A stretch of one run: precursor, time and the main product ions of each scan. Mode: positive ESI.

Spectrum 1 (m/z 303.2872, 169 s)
69.072|12; 71.088|15; 89.063|3; 98.975|7; 99.116|7;
107.068|26; 123.086|4; 138.968|27; 145.097|9; 177.161|10;
181.012|24; 215.179|32; 242.945|17; 242.976|11; 285.217|18;
286.168|12; 303.284|100

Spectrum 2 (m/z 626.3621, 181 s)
88.080|1; 88.112|17; 141.018|1; 165.091|10; 166.094|12;
167.069|3; 167.096|4; 297.250|1; 430.388|2; 431.387|6;
432.025|2; 432.392|13; 433.395|38; 506.291|1; 539.388|1;
573.468|1; 591.490|4; 609.398|20; 609.431|2; 609.488|1;
609.512|1; 626.358|100

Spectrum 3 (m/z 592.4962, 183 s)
95.089|3; 125.094|7; 145.104|2; 159.111|2; 163.146|4;
171.105|2; 223.170|4; 265.218|3; 277.219|6; 279.230|39;
321.031|3; 375.324|5; 377.092|12; 403.356|6; 425.352|2;
431.335|4; 433.148|29; 441.329|3; 445.333|3; 475.366|4;
511.448|3; 521.431|8; 539.440|27; 557.453|100; 575.282|3;
575.305|5; 575.463|91; 592.494|18

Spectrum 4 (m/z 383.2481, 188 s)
98.970|2; 309.206|3; 322.210|1; 323.224|100; 324.230|1;
341.235|17; 383.251|16

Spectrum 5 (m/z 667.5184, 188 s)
309.210|20; 323.226|74; 324.229|1; 327.220|4; 341.236|18;
359.242|1; 382.265|1; 383.247|11; 401.257|1; 607.494|68;
625.506|6; 667.515|100

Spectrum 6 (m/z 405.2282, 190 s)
59.060|1; 59.068|1; 85.066|1; 323.227|33; 341.228|6;
345.210|8; 359.253|6; 364.254|7; 405.223|100

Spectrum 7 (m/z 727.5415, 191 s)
309.209|10; 323.226|34; 327.220|3; 341.235|7; 383.247|15;
401.259|2; 443.267|23; 607.496|43; 625.504|4; 667.517|100;
668.513|3; 685.531|2; 727.539|8

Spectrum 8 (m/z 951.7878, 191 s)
309.209|3; 323.226|7; 341.238|2; 383.244|2; 607.494|23;
625.510|1; 667.517|100; 685.532|3; 891.758|19; 951.784|29

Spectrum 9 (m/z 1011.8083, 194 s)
309.209|3; 383.249|2; 443.269|2; 607.500|3; 635.499|1;
653.505|1; 667.514|100; 668.501|1; 668.527|2; 685.525|3;
727.545|10; 891.739|1; 951.723|1; 951.786|21; 1011.807|58

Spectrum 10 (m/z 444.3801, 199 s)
59.062|83; 69.070|1; 83.088|1; 98.979|2; 100.113|2;
133.087|3; 165.087|1; 185.115|1; 309.213|2; 310.211|10;
315.177|6; 323.225|25; 324.229|87; 325.236|2; 328.221|4;
341.235|9; 342.240|14; 363.295|1; 381.376|4; 383.250|6;
384.247|19; 402.251|5; 402.277|2; 409.372|3; 427.289|3;
427.308|5; 427.373|4; 444.379|100

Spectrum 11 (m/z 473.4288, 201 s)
59.063|14; 88.076|1; 88.112|49; 129.047|2; 135.111|1;
145.025|1; 220.182|2; 267.119|2; 301.140|4; 313.271|3;
323.228|1; 353.229|6; 373.294|1; 413.265|100; 413.295|1;
414.268|28; 415.235|2; 429.232|3; 431.246|3; 438.318|1;
438.359|3; 438.390|2; 455.350|10; 455.390|2; 473.435|27

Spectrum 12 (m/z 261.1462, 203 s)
54.990|3; 98.975|100; 99.981|22; 116.989|7; 117.988|7;
140.004|46; 140.998|3; 141.006|18; 158.997|35; 159.031|14;
159.970|6; 160.001|27; 160.034|12; 177.045|5; 200.024|4;
201.024|7; 201.066|20; 244.111|5; 244.195|1

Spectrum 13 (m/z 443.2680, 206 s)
130.937|1; 309.208|13; 322.986|2; 323.225|100; 324.222|5;
327.232|2; 338.996|2; 341.236|26; 383.000|1; 383.247|26;
401.242|3; 401.267|3

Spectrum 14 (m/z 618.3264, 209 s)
88.113|47; 207.106|1; 228.268|6; 276.102|1; 415.267|2;
506.177|3; 558.335|2; 558.367|1; 559.157|2; 618.331|100

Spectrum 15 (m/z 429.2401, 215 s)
59.062|2; 88.113|2; 89.117|1; 102.131|1; 165.089|12;
184.074|1; 205.122|1; 208.954|1; 212.922|1; 281.020|2;
295.194|1; 304.972|1; 308.944|1; 309.036|1; 309.101|1;
319.198|2; 322.940|1; 332.836|1; 332.854|1; 339.854|1;
341.019|2; 362.305|2; 368.969|2; 369.063|1; 394.334|1;
394.374|2; 412.379|5; 429.239|100

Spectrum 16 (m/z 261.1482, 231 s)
54.989|5; 56.966|2; 71.953|1; 82.998|2; 97.991|3;
98.975|100; 99.979|26; 140.002|26; 141.004|19; 158.996|38;
159.032|20; 159.999|32; 160.037|8; 177.005|5; 178.051|5;
200.033|2; 201.029|9; 201.067|12; 219.053|10; 220.051|3;
261.146|7

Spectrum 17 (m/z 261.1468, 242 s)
54.985|2; 56.968|5; 59.062|2; 81.070|5; 98.975|100;
99.979|28; 100.011|1; 140.002|31; 141.005|14; 141.045|16;
158.997|46; 159.031|18; 159.998|43; 160.034|9; 178.014|2;
178.056|9; 200.018|12; 200.051|7; 201.025|9; 201.042|2;
201.067|15; 220.054|6; 261.148|3

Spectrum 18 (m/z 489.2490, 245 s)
59.062|2; 160.991|9; 166.084|3; 169.088|3; 204.982|26;
222.994|11; 273.111|7; 273.121|2; 291.131|8; 317.107|59;
332.862|4; 335.118|27; 353.119|2; 360.216|1; 377.112|1;
377.133|15; 416.251|3; 429.242|10; 431.387|6; 472.306|20;
472.331|7; 489.253|100

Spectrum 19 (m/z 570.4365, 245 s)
88.113|1; 109.100|1; 123.113|1; 133.065|6; 133.103|1;
177.091|62; 237.220|1; 255.230|5; 263.241|6; 273.238|3;
281.245|1; 290.267|1; 371.207|10; 428.979|4; 445.020|2;
450.912|1; 473.030|2; 489.468|23; 499.436|4; 499.452|2;
507.461|2; 510.228|3; 510.341|5; 517.459|23; 535.473|20;
553.422|2; 553.479|19; 570.438|100

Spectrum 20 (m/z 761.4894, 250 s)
179.107|4; 184.073|3; 203.144|1; 219.174|81; 632.332|2;
688.400|3; 743.545|1; 744.457|9; 761.481|100

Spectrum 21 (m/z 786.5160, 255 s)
59.063|7; 184.073|12; 394.306|1; 395.309|1; 396.290|3;
414.268|1; 414.309|1; 726.465|1; 768.538|1; 784.009|1;
784.063|1; 786.514|100

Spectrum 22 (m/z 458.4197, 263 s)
88.112|81; 155.030|14; 156.033|4; 173.043|24; 174.043|3;
247.210|3; 256.969|6; 281.255|4; 283.255|3; 285.162|8;
286.173|14; 315.183|4; 330.943|3; 338.893|3; 338.970|5;
346.942|13; 385.250|3; 385.270|3; 397.289|6; 398.296|100;
405.362|4; 416.308|11; 423.344|5; 423.368|4; 423.385|9;
423.413|8; 441.321|15; 441.379|16

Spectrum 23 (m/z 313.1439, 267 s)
91.055|76; 102.091|4; 149.023|100; 151.148|5; 205.081|33;
205.093|16; 239.070|9; 313.148|18

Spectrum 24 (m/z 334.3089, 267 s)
222.168|100

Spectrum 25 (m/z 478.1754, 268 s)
73.047|1; 88.077|2; 88.112|100; 207.033|3; 209.013|3;
221.084|5; 223.063|6; 248.990|1; 267.000|4; 281.050|14;
297.083|7; 299.059|1; 355.069|17; 355.220|1; 371.103|24;
377.287|3; 437.319|3; 461.293|1; 461.338|1; 478.181|4

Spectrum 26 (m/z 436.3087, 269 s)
98.975|1; 149.024|3; 276.162|1; 370.243|1; 374.273|10;
376.288|64; 377.289|1; 391.288|2; 394.302|14; 419.307|2;
436.309|100

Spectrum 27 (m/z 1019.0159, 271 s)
343.349|5; 344.350|100; 680.684|2; 681.682|85; 1019.018|20

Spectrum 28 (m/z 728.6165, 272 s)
71.088|1; 113.134|3; 149.024|38; 167.034|11; 261.149|5;
279.160|12; 391.284|100; 728.618|2

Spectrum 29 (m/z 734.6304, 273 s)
59.064|4; 155.030|1; 173.043|5; 285.168|10; 303.177|1;
396.290|2; 396.395|6; 397.292|100; 397.400|8; 415.303|15;
734.624|48

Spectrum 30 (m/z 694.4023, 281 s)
74.097|11; 184.072|1; 253.255|1; 335.178|1; 407.260|1;
509.181|2; 565.254|1; 579.532|35; 621.305|8; 694.397|100

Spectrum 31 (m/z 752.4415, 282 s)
86.097|2; 114.127|1; 129.103|1; 132.100|2; 132.138|100;
132.162|1; 173.152|1; 413.256|3; 414.268|9; 415.256|2;
415.276|3; 565.246|1; 608.988|1; 621.273|1; 621.298|2;
621.314|2; 639.047|2; 646.310|2; 735.236|1; 752.439|94

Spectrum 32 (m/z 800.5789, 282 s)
184.073|26; 185.077|1; 621.307|2; 780.071|1; 782.567|100;
800.574|70

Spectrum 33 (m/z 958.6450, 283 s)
271.206|1; 279.114|1; 335.177|3; 453.123|2; 509.184|10;
565.247|13; 621.307|100; 958.640|31

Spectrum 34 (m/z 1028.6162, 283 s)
335.177|1; 391.281|2; 509.184|4; 565.247|8; 621.308|100;
638.334|36; 1028.609|10

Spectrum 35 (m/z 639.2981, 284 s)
215.143|2; 216.147|2; 223.052|7; 224.055|4; 242.199|1;
244.177|1; 271.205|4; 272.209|6; 279.115|7; 280.118|6;
297.125|1; 335.177|8; 336.181|10; 397.061|2; 398.064|2;
433.155|1; 434.158|2; 453.123|8; 454.127|11; 509.184|19;
510.187|32; 565.247|9; 566.249|37; 620.328|2; 621.308|6;
622.308|100

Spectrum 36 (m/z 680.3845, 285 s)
59.063|70; 60.065|6; 279.117|4; 335.177|5; 453.124|5;
509.187|24; 565.249|21; 621.311|100; 638.313|4

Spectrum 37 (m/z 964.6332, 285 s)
344.351|6; 621.315|4; 626.314|2; 627.318|100; 638.330|1;
645.327|37

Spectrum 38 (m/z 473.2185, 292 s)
117.010|2; 147.020|12; 147.118|4; 159.021|2; 165.031|4;
210.992|3; 215.083|1; 225.068|1; 229.002|4; 305.034|4;
361.096|9; 361.192|3; 413.264|3; 417.159|100; 417.253|1;
473.221|43

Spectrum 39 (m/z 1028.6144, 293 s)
335.177|1; 391.285|3; 509.185|5; 565.247|8; 621.309|100;
638.335|36; 1028.611|12

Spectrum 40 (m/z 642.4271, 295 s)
105.070|12; 129.053|2; 223.115|1; 224.056|2; 239.236|1;
273.212|1; 280.115|2; 281.119|1; 282.118|1; 336.181|1;
337.180|3; 385.294|5; 456.124|3; 457.128|3; 505.350|7;
511.191|2; 512.193|11; 513.201|11; 519.328|2; 567.253|1;
568.260|5; 569.259|13; 589.485|1; 607.401|2; 624.318|3;
625.322|100; 625.408|83; 642.435|41

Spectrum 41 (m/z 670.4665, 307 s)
57.073|2; 69.040|1; 95.091|2; 111.048|2; 119.086|28;
123.116|2; 129.052|3; 133.102|3; 135.076|7; 221.232|1;
239.236|15; 364.182|1; 367.263|2; 385.297|60; 425.305|2;
501.349|25; 501.386|3; 519.367|100; 635.507|4; 652.443|3;
653.276|7; 653.396|12; 653.429|49; 653.457|66; 670.468|97

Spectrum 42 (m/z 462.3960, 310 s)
55.055|2; 58.075|1; 73.046|2; 137.062|3; 149.047|2;
151.073|7; 160.085|1; 165.087|6; 166.085|10; 175.070|1;
177.090|8; 178.086|9; 203.105|14; 245.154|6; 310.963|3;
313.003|3; 325.031|14; 341.016|40; 357.253|9; 427.360|34;
429.089|10; 430.381|8; 444.380|100; 445.115|49; 445.355|2;
445.412|2; 462.403|48

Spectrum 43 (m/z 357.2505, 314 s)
71.079|4; 79.052|1; 118.923|12; 136.930|1; 162.949|39;
176.954|3; 180.961|8; 236.234|16; 237.001|3; 252.150|11;
255.960|4; 256.961|7; 274.980|2; 316.189|4; 338.971|12;
340.329|2; 340.356|45; 340.370|12; 348.236|12; 348.251|16;
357.248|100

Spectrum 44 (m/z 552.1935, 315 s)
191.002|3; 207.033|49; 209.015|2; 221.089|14; 223.063|100;
225.032|5; 225.043|13; 265.025|5; 266.994|28; 281.052|59;
297.070|5; 297.086|7; 299.067|5; 313.118|18; 324.985|11;
341.014|36; 355.072|64; 359.026|3; 371.102|66; 429.090|62;
445.120|84; 535.146|6; 535.169|18

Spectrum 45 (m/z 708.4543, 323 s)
88.113|33; 475.458|2; 492.481|4; 495.501|6; 500.484|4;
501.489|5; 518.494|5; 519.497|9; 524.500|12; 525.503|54;
593.508|2; 621.342|21; 648.487|12; 649.496|100; 655.410|4;
678.491|6; 678.998|3; 691.320|3; 706.300|2

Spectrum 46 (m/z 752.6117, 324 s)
100.111|2; 102.127|2; 119.086|2; 132.138|3; 184.073|44;
301.139|3; 413.266|100; 519.387|3; 540.480|2; 569.450|2;
653.449|7; 664.457|1; 671.241|2; 692.450|2; 697.508|3;
721.026|2; 723.538|6; 750.150|4

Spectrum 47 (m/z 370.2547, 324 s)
67.054|1; 86.097|1; 125.000|2; 162.948|20; 180.953|4;
222.017|9; 262.254|15; 264.277|2; 294.216|11; 361.252|22;
370.257|100

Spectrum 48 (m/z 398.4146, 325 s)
59.062|100; 59.086|14; 155.032|6; 307.266|9; 377.739|5;
398.412|64

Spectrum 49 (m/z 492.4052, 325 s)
59.063|3; 60.082|4; 88.111|2; 101.117|1; 102.127|100;
251.048|21; 307.102|7; 363.168|33; 419.225|19; 429.354|16;
475.296|30; 492.398|50

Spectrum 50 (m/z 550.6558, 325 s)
59.063|100; 102.128|66

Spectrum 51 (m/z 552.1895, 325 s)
73.046|2; 149.046|5; 207.030|19; 221.082|6; 223.065|48;
225.039|6; 266.995|33; 281.040|5; 281.052|29; 297.081|22;
341.017|26; 355.071|83; 371.100|100; 429.076|3; 429.088|9;
429.105|12; 445.122|50; 445.149|6; 517.465|6; 535.182|13;
552.194|79

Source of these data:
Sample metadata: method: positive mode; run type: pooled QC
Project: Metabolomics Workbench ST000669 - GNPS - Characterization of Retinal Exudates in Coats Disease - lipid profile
